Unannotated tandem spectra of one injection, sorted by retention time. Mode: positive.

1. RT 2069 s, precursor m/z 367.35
- 70-100%: 349.344
- 10-30%: 331.343 123.119
- 0-10%: 311.232 111.090 137.160 191.194 125.081 95.095 149.168 205.211 151.152 109.128 181.208 283.257 139.168 255.276 207.237 177.179 241.220 321.389 179.231 339.344 163.198 269.290 81.101 293.309 135.120

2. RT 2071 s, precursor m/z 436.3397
- 70-100%: 391.212
- 10-30%: 418.353
- 0-10%: 419.277 389.966 308.338 378.417 380.360 154.170 296.255 338.418 409.427 376.354 404.420 309.299 392.282 113.104 252.271 324.301 381.402

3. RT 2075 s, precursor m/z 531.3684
- 70-100%: 475.244
- 30-70%: 513.371
- 0-10%: 486.412 419.121 489.278 473.550 514.414 475.973 457.332 512.429 496.365 325.251 471.365 363.328 495.477 405.261 403.212 269.160 409.354

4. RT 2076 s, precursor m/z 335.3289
- 70-100%: 109.101 123.116
- 30-70%: 95.085 121.100 125.096 97.101 149.132 111.116 107.085 137.132 97.064 135.116 167.143
- 10-30%: 139.111 151.148 191.180 177.163 111.080 163.147 125.132 181.158 165.163
- 0-10%: 93.069 153.127 209.189 99.080 223.207 179.180

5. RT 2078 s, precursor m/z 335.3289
- 70-100%: 317.337
- 10-30%: 167.183 191.166 123.114 97.092 233.294
- 0-10%: 151.140 177.212 165.158 121.094 137.178 179.195 247.175 139.180 163.203 193.196 113.153 261.209 223.184 279.284 299.228 237.296 195.237 318.329 219.231 224.827 235.296 157.100

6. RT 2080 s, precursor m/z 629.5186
- 70-100%: 629.520
- 30-70%: 517.395
- 10-30%: 431.335
- 0-10%: 543.459 475.398 487.397 461.333 614.498 363.272 500.405 557.475 364.280 444.342 556.467 388.279 555.460 362.265

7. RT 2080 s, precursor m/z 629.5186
- 70-100%: 517.405
- 10-30%: 431.354 543.423
- 0-10%: 487.437 461.325 364.299 518.401 475.392 599.542 573.512 500.405 476.401 614.456

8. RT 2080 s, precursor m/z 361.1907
- 70-100%: 361.191 305.129
- 10-30%: 249.067

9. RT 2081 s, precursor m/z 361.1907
- 70-100%: 305.105
- 0-10%: 343.372 249.047 306.182

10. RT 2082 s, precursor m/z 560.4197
- 70-100%: 542.363 473.364
- 30-70%: 543.407 515.427
- 10-30%: 504.402 525.422 476.383 250.220
- 0-10%: 524.626 417.214 497.745 499.213 448.408 441.405 500.479 269.289 528.482 267.290 538.260 502.611 501.440 518.396 475.452 444.434 263.313 472.327 123.129 487.379

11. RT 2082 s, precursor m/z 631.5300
- 70-100%: 631.529
- 10-30%: 518.401 519.403
- 0-10%: 476.403 432.338 477.406 433.341 475.398 431.335 517.396 544.462 545.466 364.277 363.272 616.507 558.477 488.402 615.503 501.414 502.413 629.929 557.473 462.335 559.484 630.027

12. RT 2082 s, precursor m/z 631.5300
- 70-100%: 518.503
- 30-70%: 519.422
- 10-30%: 517.523 432.390
- 0-10%: 544.518 476.463 545.517 433.392 431.379 488.484 475.506 477.540 462.400 489.433 365.341 364.332 615.585 363.316 543.553 501.451 463.420 616.580 487.526 575.532 600.620 520.127 601.595 461.420

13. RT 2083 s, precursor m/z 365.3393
- 70-100%: 109.101 113.059 123.116
- 30-70%: 137.132 95.085 151.148 137.096 123.080 155.106
- 10-30%: 97.101 151.111 165.163 127.075 111.116 165.127 365.340 109.064 141.090 179.143 193.158 121.101 179.179 111.080 135.116 169.122 193.194 347.331 107.085

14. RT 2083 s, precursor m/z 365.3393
- 70-100%: 347.310
- 30-70%: 319.319
- 10-30%: 281.249 239.226 225.193 267.257 197.185 309.251 211.169 295.287 253.238 137.087 169.131 291.321 183.161 329.361
- 0-10%: 207.166 165.176 179.187 221.223 123.110 151.124 193.211 263.286 249.243 109.149 235.249 155.169

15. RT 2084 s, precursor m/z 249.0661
- 70-100%: 231.173
- 10-30%: 175.114 179.154 191.150 123.074 95.093 203.223 151.194 193.148 221.106 205.198 231.985 207.190 127.037
- 0-10%: 161.112 125.154 135.090 149.105 213.165 118.121 179.855 176.011 217.130

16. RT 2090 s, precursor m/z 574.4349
- 70-100%: 556.532
- 30-70%: 529.371 557.455 516.462 565.414
- 10-30%: 473.451 515.491 539.467 555.555 518.381 538.724 462.498 528.605 461.469 530.386
- 0-10%: 501.504 542.511 559.632 514.404 517.627 475.538 498.741 361.359 463.452 307.303 227.272 477.363 531.607

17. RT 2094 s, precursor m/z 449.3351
- 70-100%: 123.116
- 30-70%: 109.101 95.085
- 10-30%: 151.147 431.389 137.132 111.116 371.192 97.100 140.143 165.163 123.080 149.132 242.283
- 0-10%: 163.147 191.179 139.112 121.101 135.117 402.387 177.164 179.143 107.086 125.132 195.138 99.080 268.298 168.109

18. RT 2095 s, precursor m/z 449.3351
- 70-100%: 431.412
- 0-10%: 413.398 391.368 419.502 123.116 432.329 151.083 389.387 393.302 403.496 421.405 347.273 371.279 193.219 125.156 405.317 191.189 137.138 139.151 179.194 307.234 404.359 291.275 321.383 239.236 337.172 205.182 195.047

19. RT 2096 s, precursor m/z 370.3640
- 70-100%: 352.345
- 10-30%: 370.360
- 0-10%: 334.379 335.308 353.247 314.267 323.328 324.387 109.077 167.169 123.153 95.125 325.397 328.285 317.344

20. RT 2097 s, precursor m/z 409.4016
- 70-100%: 391.387
- 10-30%: 373.389 151.145 353.351 123.092 109.109 165.149
- 0-10%: 193.182 137.079 392.474 349.381 111.098 179.166 97.133 95.093 249.219 191.192 207.263 365.390 139.129 307.377 267.172 233.258 265.251 382.463 363.392 225.253 293.256

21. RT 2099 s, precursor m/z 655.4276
- 70-100%: 638.353
- 30-70%: 637.509 543.395
- 10-30%: 599.359 597.615 529.461
- 0-10%: 475.436 371.421 341.414 609.660 592.598 223.121 507.513 595.550 619.620 627.771 584.087 353.325 325.172 611.554 579.708 523.483 199.064 620.857 525.431 569.519 335.166 537.411

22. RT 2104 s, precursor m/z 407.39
- 70-100%: 389.359
- 10-30%: 349.324 123.094 295.068
- 0-10%: 151.121 109.141 371.345 165.138 390.263 351.374 191.186 193.198 347.327 205.217 323.322 365.354 265.273 263.227 95.098 179.217 305.258 225.214 337.367 281.297 239.276 183.113 233.265 277.214

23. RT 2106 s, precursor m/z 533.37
- 70-100%: 515.448
- 10-30%: 473.484 475.467 474.378 516.470
- 0-10%: 477.282 488.388 421.378 497.570 445.337 471.531 459.520 431.419 433.502 503.612 379.441 265.282 457.392 498.461 501.575 391.362 309.371 337.397 470.276 525.005 403.436 489.559 407.445

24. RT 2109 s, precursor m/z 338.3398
- 70-100%: 321.328
- 30-70%: 303.305
- 0-10%: 254.220 240.256 226.232 268.247 282.248 212.201 184.164 135.105 170.190 97.090 149.113 177.162 111.138 142.137 128.111 123.072 191.240 109.113 205.208 156.130 247.251 81.099 137.118 114.052 233.289 153.048

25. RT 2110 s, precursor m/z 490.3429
- 70-100%: 378.295
- 30-70%: 434.250
- 10-30%: 255.110 237.156 112.138

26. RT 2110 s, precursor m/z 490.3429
- 70-100%: 473.286
- 30-70%: 472.336
- 10-30%: 455.411
- 0-10%: 329.199 378.414 434.278 151.125 432.419 433.372 454.508 402.360 427.394 411.350 416.363 163.168 219.049 445.496 347.289 474.339 458.455 121.084 431.469 220.138 237.180

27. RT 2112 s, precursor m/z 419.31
- 70-100%: 363.189
- 30-70%: 275.083 127.068 293.128 401.324
- 10-30%: 362.276 85.105 279.203 261.205 166.918 71.060
- 0-10%: 289.214 149.062 402.305 113.143 141.145 361.301 307.228 335.321 349.360 383.340 123.087 233.181 373.458 345.289 195.112 265.280 375.379

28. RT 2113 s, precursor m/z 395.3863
- 70-100%: 109.101 123.116
- 30-70%: 95.085 151.148 97.101 111.116 137.132
- 10-30%: 149.132 165.163 135.116 191.179 121.101 163.148 107.085 127.111 177.163
- 0-10%: 125.132 233.225 193.194 141.127 99.080 125.095 139.112 211.205 169.157 93.069 253.250 179.179

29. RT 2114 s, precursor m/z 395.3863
- 70-100%: 377.314
- 10-30%: 359.360 151.103 109.085 123.102 165.192 191.226
- 0-10%: 351.373 335.356 137.117 378.414 233.274 95.095 125.169 267.314 193.128 111.103 97.091 179.217 149.130 339.365 337.347 293.257 207.176 205.181 139.123 177.120 235.264

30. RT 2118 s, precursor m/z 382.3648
- 70-100%: 323.330
- 30-70%: 354.372 382.370
- 10-30%: 282.315 364.352 322.345
- 0-10%: 312.325 340.355 352.357 95.085 123.116 109.101 97.101 284.294 336.357 298.309 98.096 116.070 270.315 111.116 324.328 137.132 125.132 116.106

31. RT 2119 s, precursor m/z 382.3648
- 70-100%: 354.367
- 30-70%: 364.363
- 10-30%: 323.306
- 0-10%: 365.367 322.329 324.394 282.353 298.332 346.366 355.266 327.085 326.383 321.391 310.283 296.344 240.277 347.368

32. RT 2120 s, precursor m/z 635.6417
- 70-100%: 523.259
- 30-70%: 579.322
- 10-30%: 467.192
- 0-10%: 184.073 368.892 133.971 337.220 282.691 267.098 196.953 413.742 505.169 108.047

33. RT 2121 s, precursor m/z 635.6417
- 70-100%: 338.361
- 30-70%: 579.368
- 10-30%: 298.331 617.646 580.365
- 0-10%: 618.508 523.272 199.143 227.286 321.392 337.681 339.084 577.541 575.498 599.577 619.665 524.499 512.577 576.498 475.351 549.711 477.410 293.260 255.258

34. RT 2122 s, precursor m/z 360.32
- 70-100%: 305.177
- 0-10%: 249.099 342.325

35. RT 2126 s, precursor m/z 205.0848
- 70-100%: 205.085 135.116 121.100 149.132
- 30-70%: 98.943 203.231

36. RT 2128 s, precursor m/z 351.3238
- 70-100%: 137.132 109.101 123.116 95.085
- 30-70%: 151.148 97.101 183.137 113.059
- 10-30%: 111.116 137.096 165.163 179.179 333.314 179.143 123.080 165.127 121.101 207.174 151.111 135.116 193.158 249.221 189.163 141.090 107.085 221.190 149.132 161.132

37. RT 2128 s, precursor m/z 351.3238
- 70-100%: 333.302
- 10-30%: 267.246 351.324 315.320 207.255 281.228 253.219 305.311
- 0-10%: 225.251 183.157 239.158 165.154 221.199 249.296 151.137 137.175 123.086 211.109 179.219 109.099 197.172 295.185 193.160 235.207 155.088 95.066 263.254 125.115

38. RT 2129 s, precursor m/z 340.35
- 70-100%: 323.370
- 30-70%: 305.363
- 0-10%: 304.337 256.310 284.292 270.310 303.358 255.295 227.187 241.295 213.209 199.237 97.098 282.346 150.199 164.207 171.191 136.113 226.205 157.176 135.134

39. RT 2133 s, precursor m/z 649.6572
- 70-100%: 312.306
- 30-70%: 338.355
- 0-10%: 631.529 589.526 339.837 632.534 593.302 591.511 184.118 293.276 594.429 352.327 640.926

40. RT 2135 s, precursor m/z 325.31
- 70-100%: 307.297
- 30-70%: 257.260
- 10-30%: 289.298 123.102 255.296 137.161 279.290 269.256
- 0-10%: 280.268 97.097 111.129 267.280 293.263 125.158 213.255 171.207 237.297 249.194 195.203 193.235 81.106 157.193 163.113 191.137 167.215 219.230 265.236 308.363

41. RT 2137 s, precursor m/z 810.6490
- 70-100%: 207.998
- 30-70%: 184.073
- 10-30%: 603.531 625.515 120.966 227.199
- 0-10%: 339.288 265.251 361.190 792.071 146.982 133.087 93.956 251.823 472.750 91.088 101.095 91.897

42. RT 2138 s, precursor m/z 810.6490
- 70-100%: 473.301
- 10-30%: 625.593 417.250 338.358
- 0-10%: 792.557 723.606 208.003 793.643 603.690 751.587 361.180 713.671 184.101 474.205

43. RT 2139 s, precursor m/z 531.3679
- 70-100%: 475.288 513.375
- 10-30%: 473.504 474.325
- 0-10%: 514.496 457.311 419.304 486.346 459.023 325.131 489.447 431.496 471.424 495.406 487.540 405.377 496.548 455.332 468.379 499.485 442.786 485.237 413.451 443.414 327.294 515.599 503.563 389.348

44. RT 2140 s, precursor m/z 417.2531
- 70-100%: 361.191
- 10-30%: 305.129 417.254
- 0-10%: 249.067

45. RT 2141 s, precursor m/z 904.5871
- 70-100%: 887.788
- 30-70%: 311.370 227.246 886.697
- 10-30%: 817.775 833.388 874.330 645.598 255.284 875.195 818.636 287.048 869.778 761.299 710.136 845.663 602.891 841.746 289.026 852.302 868.670 722.364
- 0-10%: 846.579 626.546 521.255 671.915 702.018 609.407

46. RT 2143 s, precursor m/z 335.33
- 70-100%: 335.332
- 10-30%: 123.116 109.101 149.132 125.095 167.142
- 0-10%: 111.116 191.179 317.319 95.085 97.101 137.132 121.101 97.064 107.085 135.116 151.147 177.164 163.147 125.132 139.111 181.158 165.163 111.080 153.127 179.179 209.189 233.225

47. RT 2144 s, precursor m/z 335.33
- 70-100%: 317.289
- 30-70%: 191.169
- 10-30%: 167.113 123.123 109.060 233.253 125.070 179.221
- 0-10%: 149.179 151.126 137.106 205.174 139.121 165.120 277.295 163.193 209.259 221.254 121.080 83.112 261.266 107.138 195.183 247.193 219.185 291.258 155.115 235.241

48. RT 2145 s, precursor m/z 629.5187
- 70-100%: 629.521
- 30-70%: 517.396
- 10-30%: 431.335
- 0-10%: 543.460 475.398 487.398 461.333 363.273 614.497 500.406 444.342 557.475 364.281 388.281 556.468 573.458 140.107 362.265 555.461

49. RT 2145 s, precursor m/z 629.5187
- 70-100%: 517.431
- 10-30%: 431.332 543.495
- 0-10%: 487.420 461.364 364.312 518.155 475.440 599.590 500.404 573.467

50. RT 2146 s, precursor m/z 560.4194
- 70-100%: 473.302 542.439
- 30-70%: 543.330 504.331
- 10-30%: 515.530 502.473 476.275 525.342 514.742 503.277 528.547 541.463
- 0-10%: 497.472 487.507 500.461 524.620 551.925 442.150 255.194 448.378 474.352 417.403 447.294 420.388 499.448 458.465 507.213 375.140

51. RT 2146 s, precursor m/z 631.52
- 70-100%: 631.527
- 10-30%: 519.401 518.399 432.338
- 0-10%: 476.401 433.342 545.466 431.335 477.404 544.463 517.395 475.398 616.506 364.278 462.336 489.401 363.272 558.477 488.402 463.337 557.469 501.407 365.284 615.504 502.415 559.480 445.349 543.458

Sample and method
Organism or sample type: Homo sapiens
MS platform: LTQ Orbitrap Velos
This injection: material: primary human microvascular endothelial cells; time: 24 h; treatment: mock infection; extract: MPLEx chloroform phase (lipids); method: lipidomics, positive mode, HSS T3 column, LTQ Orbitrap Velos
Study: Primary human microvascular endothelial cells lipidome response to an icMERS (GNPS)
